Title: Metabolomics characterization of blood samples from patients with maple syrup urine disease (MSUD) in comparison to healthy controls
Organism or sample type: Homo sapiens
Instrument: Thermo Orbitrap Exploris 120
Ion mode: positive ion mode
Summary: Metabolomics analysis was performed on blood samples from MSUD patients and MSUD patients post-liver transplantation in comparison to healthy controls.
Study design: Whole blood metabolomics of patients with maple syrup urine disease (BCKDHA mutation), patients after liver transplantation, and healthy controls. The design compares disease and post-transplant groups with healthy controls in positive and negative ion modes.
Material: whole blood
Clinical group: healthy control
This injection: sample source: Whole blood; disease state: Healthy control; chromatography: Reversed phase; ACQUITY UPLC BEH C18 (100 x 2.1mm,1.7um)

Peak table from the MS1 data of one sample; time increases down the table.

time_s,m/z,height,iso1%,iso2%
213,232.9855,2.1e5,-,-
213,165.1135,6.5e5,9,-
213,141.1387,2.1e5,-,-
213,122.0966,1.6e5,-,-
214,326.8768,4.3e5,-,-
214,210.1965,1.1e5,-,-
214,265.1771,4.4e5,14,-
214,425.2147,6.0e5,-,-
215,158.9641,1.3e6,-,-
215,462.8518,1.5e5,-,-
215,310.9128,1.1e5,-,-
215,242.9255,5.2e5,-,-
215,272.1506,2.3e5,-,-
215,227.9549,1.6e5,-,-
215,378.9003,1.6e5,-,-
215,108.0810,2.1e5,-,-
215,772.2742,1.4e5,-,-
216,566.8888,2.1e5,-,-
216,634.8765,1.2e5,-,-
216,530.8392,1.1e5,-,-
216,362.9264,9.2e5,-,-
216,430.9138,6.7e5,-,-
216,294.9389,5.6e5,-,-
216,498.9014,3.4e5,9,-
216,194.1176,2.1e5,-,-
216,872.5393,1.3e5,54,-
216,426.2180,1.3e5,-,-
216,446.8878,1.2e5,-,-
216,183.0376,1.2e5,-,-
216,217.1046,7.3e5,9,-
216,114.0915,3.3e5,-,-
216,158.0965,3.0e5,-,-
216,173.0784,2.9e5,-,-
216,240.1806,2.1e5,-,-
216,808.0769,1.1e5,-,-
216,773.2750,1.1e5,-,-
217,230.1400,3.4e5,-,-
217,195.1227,3.2e5,-,-
217,830.5688,1.9e5,-,-
217,94.0653,1.8e5,-,-
217,796.0766,1.6e5,-,-
217,840.6227,1.1e5,-,-
217,125.0711,2.6e5,-,-
217,816.6231,2.3e5,-,-
217,167.0927,1.8e5,-,-
217,130.0612,1.3e5,-,-
217,744.5551,1.5e6,40,16
217,716.5232,1.4e6,38,-
217,768.5545,1.4e6,57,23
217,804.5522,1.3e6,55,-
217,748.5285,9.6e5,49,-
217,738.5069,9.4e5,58,-
217,750.5440,9.0e5,41,-
217,774.5429,7.8e5,-,-
217,84.5099,7.4e5,-,-
217,166.0975,5.9e5,-,-
217,582.4243,5.2e5,-,-
217,788.5214,5.0e5,54,-
217,722.5127,4.8e5,-,-
217,744.5897,4.2e5,61,-
217,86.9526,3.8e5,-,-
217,794.6060,3.7e5,58,-
217,796.5259,3.5e5,-,-
217,754.5374,3.5e5,66,-
217,742.5745,3.3e5,49,-
217,812.5212,3.1e5,63,-
217,136.0618,2.6e5,-,-
217,241.2036,2.4e5,-,-
217,774.6014,2.2e5,-,-
217,746.6070,2.1e5,-,-
217,770.5114,2.0e5,-,-
217,753.0539,2.0e5,-,-
217,781.0535,1.8e5,-,-
217,771.0702,1.4e5,115,-
217,723.5417,1.5e6,39,25
217,438.2979,1.5e6,27,-
217,734.5704,1.4e6,45,-
217,742.5400,1.2e6,48,-
217,84.2861,1.2e6,-,-
217,790.5391,1.2e6,49,-
217,697.5259,1.2e6,44,-
217,464.3137,1.1e6,-,-
217,732.5547,1.1e6,47,-
217,476.2749,1.1e6,-,-
217,550.3871,1.0e6,-,-
217,78.1755,9.7e5,-,-
217,730.5388,9.7e5,39,-
217,562.3281,9.7e5,39,-
217,504.3426,8.9e5,-,-
217,828.5526,8.9e5,32,48
217,724.5280,8.6e5,43,-
217,530.3582,7.8e5,32,-
217,532.3381,7.2e5,-,-
217,762.5050,6.6e5,50,-
217,848.5394,6.1e5,43,-
217,664.4569,5.9e5,-,-
217,829.6804,5.8e5,-,-
217,768.5900,5.7e5,57,-
217,832.5856,5.7e5,49,-
217,751.5730,5.1e5,-,-
217,616.1769,5.0e5,-,-
217,678.4710,5.0e5,49,-
217,673.5285,4.9e5,-,-
217,682.3280,4.8e5,-,-
217,84.3976,4.8e5,-,-
217,87.4007,4.6e5,-,-
217,647.5127,4.6e5,-,-
217,794.5684,4.5e5,53,-
217,827.6645,4.4e5,-,-
217,663.4526,4.4e5,75,-
217,850.5550,4.4e5,-,-
217,572.3697,4.0e5,-,-
217,622.4085,3.9e5,-,-
217,488.3118,3.9e5,-,-
217,790.5604,3.8e5,-,-
217,772.5857,3.7e5,61,-
217,778.5749,3.7e5,-,-
217,778.5369,3.6e5,37,-
217,78.2870,3.5e5,-,-
217,84.6215,3.5e5,-,-
217,654.2973,3.3e5,-,-
217,796.5839,3.2e5,-,-
217,711.5415,3.2e5,-,-
217,608.3926,3.2e5,-,-
217,706.5386,3.1e5,-,-
217,622.4421,3.0e5,-,-
217,782.0615,2.8e5,-,-
217,636.4244,2.8e5,-,-
217,526.2896,2.8e5,-,-
217,750.3154,2.7e5,-,-
217,752.5219,2.6e5,-,-
217,184.0734,2.5e5,-,-
217,754.0611,2.5e5,120,-
217,834.6016,2.5e5,-,-
217,876.5709,2.5e5,-,-
217,812.5416,2.4e5,-,-
217,851.6615,2.4e5,-,-
217,86.7285,2.3e5,-,-
217,714.5069,2.3e5,-,-
217,796.6218,2.3e5,-,-
217,802.5364,2.2e5,-,-
217,798.5645,2.2e5,-,-
217,580.3613,2.2e5,-,-
217,216.9227,2.1e5,-,-
217,856.5685,2.0e5,-,-
217,774.5656,2.0e5,-,-
217,440.3136,2.0e5,-,-
217,87.1767,1.7e5,-,-
217,87.5121,1.6e5,-,-
217,700.4536,1.6e5,-,-
217,796.5485,1.6e5,-,-
217,772.5494,1.5e5,-,-
217,802.5961,1.5e5,-,-
217,770.0625,1.4e5,-,-
217,89.6194,1.4e5,-,-
217,87.0642,1.4e5,-,-
218,478.2930,1.4e6,21,-
218,586.3095,1.2e6,34,-
218,530.3244,9.5e5,33,-
218,534.2959,8.6e5,32,-
218,343.2856,7.2e5,34,-
218,650.4404,7.2e5,-,-
218,84.0809,5.9e5,-,-
218,624.3512,5.5e5,-,-
218,494.3243,3.1e5,-,-
218,342.2779,2.9e5,-,-
218,798.5417,2.5e5,-,-
218,352.2908,2.0e5,-,-
218,662.4435,2.0e5,-,-
218,214.2277,2.0e5,-,-
218,83.0605,1.6e5,-,-
218,542.3219,1.4e6,28,-
218,100.1123,1.2e6,-,-
218,382.2717,1.0e6,-,-
218,380.2561,1.0e6,17,-
218,367.9913,5.8e5,-,-
218,548.2968,3.9e5,-,-
218,200.9724,3.7e5,-,-
218,548.3174,3.4e5,-,-
218,794.0628,1.9e5,-,-
218,329.2700,1.6e5,-,-
218,117.1388,1.4e6,-,-
218,224.9885,2.0e5,-,-
218,308.0910,4.9e5,-,-
218,90.0074,2.1e5,-,-
219,94.5457,1.6e6,-,-
219,73.5318,1.5e6,-,-
219,114.5585,7.8e5,-,-
219,142.9912,5.5e5,-,-
219,113.5185,5.1e5,-,-
219,296.1463,4.6e5,-,-
219,310.1619,4.5e5,-,-
219,659.9026,4.1e5,-,-
219,289.8892,3.9e5,-,-
219,330.9158,3.8e5,-,-
219,317.6598,3.5e5,-,-
219,291.8897,3.2e5,-,-
219,400.7641,3.0e5,-,-
219,311.1619,2.8e5,-,-
219,275.9123,2.1e5,-,-
219,312.1337,2.0e5,-,-
219,109.0226,1.5e6,-,-
219,184.0015,1.3e6,-,-
219,779.4285,1.2e6,-,-
219,114.0167,1.2e6,-,-
219,143.9589,1.1e6,-,-
219,100.0141,1.0e6,-,-
219,159.9692,9.0e5,-,-
219,97.5145,8.3e5,-,-
219,226.0121,8.1e5,-,-
219,101.5090,8.0e5,-,-
219,123.0405,7.9e5,-,-
219,94.5469,7.4e5,-,-
219,83.5359,7.2e5,-,-
219,161.9696,7.1e5,-,-
219,714.4761,6.9e5,-,-
219,188.9785,6.8e5,-,-
219,119.5280,6.7e5,-,-
219,79.0178,6.7e5,-,-
219,205.0171,6.4e5,-,-
219,167.9864,6.4e5,-,-
219,110.5206,6.1e5,-,-
219,83.0376,6.0e5,-,-
219,118.5278,5.7e5,-,-
219,180.9898,5.3e5,-,-
219,288.1602,5.0e5,-,-
219,133.5301,4.7e5,-,-
219,273.9169,4.7e5,-,-
219,143.9810,4.6e5,-,-
219,185.9969,4.5e5,-,-
219,297.1464,4.4e5,-,-
219,714.3918,4.4e5,-,-
219,88.5091,4.3e5,-,-
219,101.0119,4.2e5,-,-
219,228.0075,4.2e5,-,-
219,145.9544,4.0e5,-,-
219,181.0144,4.0e5,-,-
219,78.9990,4.0e5,-,-
219,332.9162,4.0e5,-,-
219,398.7616,3.5e5,-,-
219,92.5034,3.3e5,-,-
219,163.9905,3.0e5,-,-
219,77.9988,3.0e5,-,-
219,152.9949,3.0e5,-,-
219,284.9108,2.9e5,-,-
219,68.9935,2.8e5,-,-
219,69.9937,2.8e5,-,-
219,211.0105,2.7e5,-,-
219,302.1757,2.6e5,-,-
219,314.9433,2.6e5,-,-
219,185.9832,2.6e5,-,-
219,312.9431,2.5e5,-,-
219,132.0321,1.5e5,-,-
219,112.5183,1.5e6,-,-
219,132.0353,1.2e6,-,-
219,857.4708,1.0e6,-,-
219,181.9882,1.0e6,-,-
219,104.0305,1.0e6,-,-
219,857.3703,9.6e5,-,-
219,158.9861,9.5e5,-,-
219,91.0276,8.8e5,-,-
219,110.5418,8.8e5,-,-
219,123.0489,7.6e5,-,-
219,139.0180,7.6e5,-,-
219,117.9597,7.4e5,-,-
219,120.0257,6.9e5,-,-
219,99.0139,6.7e5,-,-
219,108.5178,6.6e5,-,-
219,271.9165,6.3e5,-,-
219,857.7717,6.0e5,-,-
219,267.6469,5.2e5,-,-
219,112.5167,5.0e5,-,-
219,112.9669,4.8e5,-,-
219,659.7480,4.7e5,-,-
219,131.9743,4.4e5,-,-
219,857.8717,4.2e5,-,-
219,140.9617,4.1e5,-,-
219,103.0321,4.1e5,-,-
219,90.0085,3.9e5,-,-
219,281.6625,3.7e5,-,-
219,836.0217,3.7e5,-,-
219,92.5225,3.6e5,-,-
219,184.4854,3.4e5,-,-
219,131.0549,3.4e5,-,-
219,952.1874,3.2e5,-,-
219,133.9747,3.1e5,-,-
219,794.2706,3.0e5,-,-
219,282.9104,3.0e5,-,-
219,780.0663,2.8e5,-,-
219,255.9441,2.8e5,-,-
219,138.9954,2.4e5,-,-
219,101.0104,2.4e5,-,-
219,103.0505,2.2e5,-,-
219,174.9567,2.0e5,-,-
219,279.6470,1.8e5,-,-
219,280.6545,1.8e5,-,-
220,119.0138,1.3e6,-,-
220,89.0084,1.2e6,-,-
220,130.5218,1.2e6,-,-
220,195.9934,1.1e6,-,-
220,130.5334,7.0e5,-,-
220,102.5327,5.1e5,-,-
220,178.9907,3.8e5,-,-
220,208.0393,3.0e5,-,-
220,121.0234,2.8e5,-,-
220,84.9598,2.4e5,-,-
220,99.0124,2.3e5,-,-
220,882.2423,2.1e5,-,-
220,756.4474,2.1e5,-,-
220,882.5212,2.0e5,-,-
220,406.7478,1.9e5,-,-
220,371.2645,1.7e5,-,-
220,131.0220,1.6e5,-,-
220,70.0126,9.1e5,-,-
220,153.9934,5.0e5,-,-
220,82.0223,4.2e5,-,-
220,715.0609,4.2e5,-,-
220,108.0231,3.3e5,-,-
220,757.3538,2.8e5,-,-
220,882.2995,2.3e5,-,-
220,91.0250,1.9e5,-,-
220,797.1089,1.7e5,-,-
220,124.5437,1.4e5,-,-
220,177.0870,3.0e5,-,-
220,288.0039,2.1e5,-,-
220,80.0370,1.4e5,-,-
220,779.9751,4.4e5,-,-
220,882.4662,4.3e5,-,-
220,794.2199,3.0e5,-,-
220,794.1203,2.3e5,-,-
220,756.4970,1.2e5,-,-
221,307.0832,2.9e5,-,-
221,115.0157,1.8e5,-,-
221,165.9829,1.5e5,-,-
221,952.9674,3.7e5,-,-
221,125.5296,2.6e5,-,-
221,190.9791,1.8e5,-,-
221,167.9985,1.1e6,-,-
221,149.9880,2.8e5,-,-
221,105.0164,1.9e5,-,-
222,83.0605,2.1e5,-,-
222,138.4800,2.1e5,-,-
222,176.0101,1.8e5,-,-
222,904.7733,1.1e5,-,-
222,126.9721,7.5e5,-,-
222,116.5243,7.5e5,-,-
222,715.1445,2.1e5,-,-
222,905.0836,1.6e5,-,-
222,933.1781,1.5e5,-,-
222,78.9990,1.2e5,-,-
222,351.0130,1.0e5,-,-
222,349.0543,1.1e5,-,-
223,173.0301,3.1e5,-,-
223,794.2690,1.9e5,-,-
223,199.0294,1.4e5,-,-
223,952.8558,5.0e5,-,-
223,934.2586,1.6e5,-,-
224,176.0134,1.7e5,-,-
224,612.7666,1.3e5,-,-
224,158.0029,6.9e5,-,-
224,715.2270,1.0e5,-,-
224,904.9284,1.4e5,-,-
224,132.0037,1.3e5,-,-
225,905.0845,1.2e5,-,-
225,881.2223,1.3e5,-,-
225,836.0770,1.2e5,-,-
225,921.9138,1.1e5,100,-
226,779.2461,3.6e5,-,-
226,102.0355,2.0e5,-,-
226,172.9563,1.7e5,-,-
226,933.0004,1.6e5,-,-
226,484.0201,1.1e5,-,-
226,486.9608,1.0e5,-,-
226,857.6711,6.5e5,-,-
226,381.9861,1.9e5,-,-
226,922.1362,1.2e5,-,-
227,175.0124,4.2e5,-,-
227,342.0150,2.9e5,-,-
227,779.1544,1.1e5,-,-
227,714.9771,4.6e5,-,-
227,881.2778,1.2e5,-,-
227,201.9757,1.1e5,-,-
227,932.8251,1.0e5,-,-
227,660.0564,2.9e5,-,-
227,780.0654,2.0e5,-,-
227,348.0137,1.2e5,-,-
228,714.8101,1.0e6,-,-
228,952.4108,5.3e5,113,-
228,99.0139,2.3e5,-,-
228,857.2701,7.4e5,-,-
228,691.0118,1.1e5,-,-
228,857.1700,4.7e5,-,-
228,952.2993,3.5e5,-,-
229,714.4763,6.2e5,-,-
229,157.9885,3.6e5,-,-
229,932.7652,1.1e5,-,-
229,796.7936,1.0e5,-,-
229,857.9717,1.9e5,-,-
229,612.8373,1.2e5,-,-
229,876.1716,1.1e5,-,-
